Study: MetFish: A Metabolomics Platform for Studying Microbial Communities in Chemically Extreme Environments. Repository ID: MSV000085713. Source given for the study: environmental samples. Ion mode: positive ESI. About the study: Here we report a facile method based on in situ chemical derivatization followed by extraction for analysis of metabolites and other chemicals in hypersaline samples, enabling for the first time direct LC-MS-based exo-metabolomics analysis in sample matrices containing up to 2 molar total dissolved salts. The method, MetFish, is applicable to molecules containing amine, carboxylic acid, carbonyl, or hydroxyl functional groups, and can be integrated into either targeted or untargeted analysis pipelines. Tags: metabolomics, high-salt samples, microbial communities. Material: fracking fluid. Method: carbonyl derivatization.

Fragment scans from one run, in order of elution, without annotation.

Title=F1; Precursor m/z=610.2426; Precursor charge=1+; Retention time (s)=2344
55.0550  0.05
57.0706  0.43
59.9909  0.23
89.0424  0.08
116.0530  1.00
128.1432  0.04
172.1153  0.68
202.0687  0.05
204.0875  0.29
233.0328  0.04
//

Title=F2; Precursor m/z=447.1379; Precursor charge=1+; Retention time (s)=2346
167.9934  0.25
170.0962  0.07
171.1040  0.27
174.0910  0.22
202.0681  0.15
203.0756  0.15
203.0943  0.15
221.0502  0.19
236.0739  1.00
237.0777  0.15
//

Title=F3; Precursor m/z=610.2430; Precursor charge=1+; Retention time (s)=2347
55.0550  0.05
57.0706  0.43
59.9909  0.25
89.0425  0.07
116.0530  1.00
128.1435  0.04
172.1153  0.69
204.0874  0.26
233.0325  0.04
//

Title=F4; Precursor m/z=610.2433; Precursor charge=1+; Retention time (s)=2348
55.0549  0.05
57.0706  0.44
59.9909  0.22
89.0424  0.07
116.0530  1.00
128.1434  0.04
172.1153  0.63
204.0874  0.28
233.0322  0.03
//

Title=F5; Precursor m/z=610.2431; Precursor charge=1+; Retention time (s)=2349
55.0549  0.05
57.0706  0.45
59.9910  0.23
89.0425  0.08
116.0531  1.00
128.1432  0.04
172.1153  0.63
204.0875  0.27
233.0328  0.04
//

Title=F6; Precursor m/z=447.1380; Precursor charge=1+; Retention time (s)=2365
167.9936  0.05
171.0911  0.05
171.1041  0.26
172.0753  0.07
174.0917  0.10
186.1148  0.04
203.0935  0.14
221.0507  0.16
236.0740  1.00
237.0767  0.19
//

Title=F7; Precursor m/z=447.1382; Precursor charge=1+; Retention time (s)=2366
170.0962  0.03
171.1046  0.19
172.0755  0.04
174.0917  0.13
203.0936  0.18
221.0506  0.21
236.0739  1.00
237.0768  0.21
//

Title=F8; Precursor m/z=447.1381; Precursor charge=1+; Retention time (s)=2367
167.9935  0.03
171.1037  0.15
172.0753  0.09
174.0910  0.10
186.1149  0.07
203.0936  0.16
221.0504  0.18
236.0739  1.00
237.0776  0.16
//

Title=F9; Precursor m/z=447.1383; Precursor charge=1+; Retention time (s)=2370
157.0882  0.04
167.9938  0.03
171.1039  0.14
172.0759  0.09
174.0915  0.13
186.1154  0.04
203.0937  0.12
221.0502  0.24
236.0740  1.00
237.0774  0.18
//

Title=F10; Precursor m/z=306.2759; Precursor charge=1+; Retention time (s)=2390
57.0706  0.49
116.0527  0.22
167.9935  0.10
172.1152  0.44
174.0907  0.10
186.0544  0.07
215.0569  0.10
222.1229  0.10
236.0741  0.66
306.2761  1.00
//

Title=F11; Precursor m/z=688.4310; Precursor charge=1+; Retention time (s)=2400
171.1041  0.03
188.0525  0.05
202.0684  0.86
203.0762  1.00
204.0787  0.04
325.1690  0.03
405.1451  0.33
406.1488  0.04
//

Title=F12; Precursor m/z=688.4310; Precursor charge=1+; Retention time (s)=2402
188.0518  0.05
202.0683  0.95
203.0761  1.00
204.0792  0.04
405.1448  0.44
406.1474  0.05
//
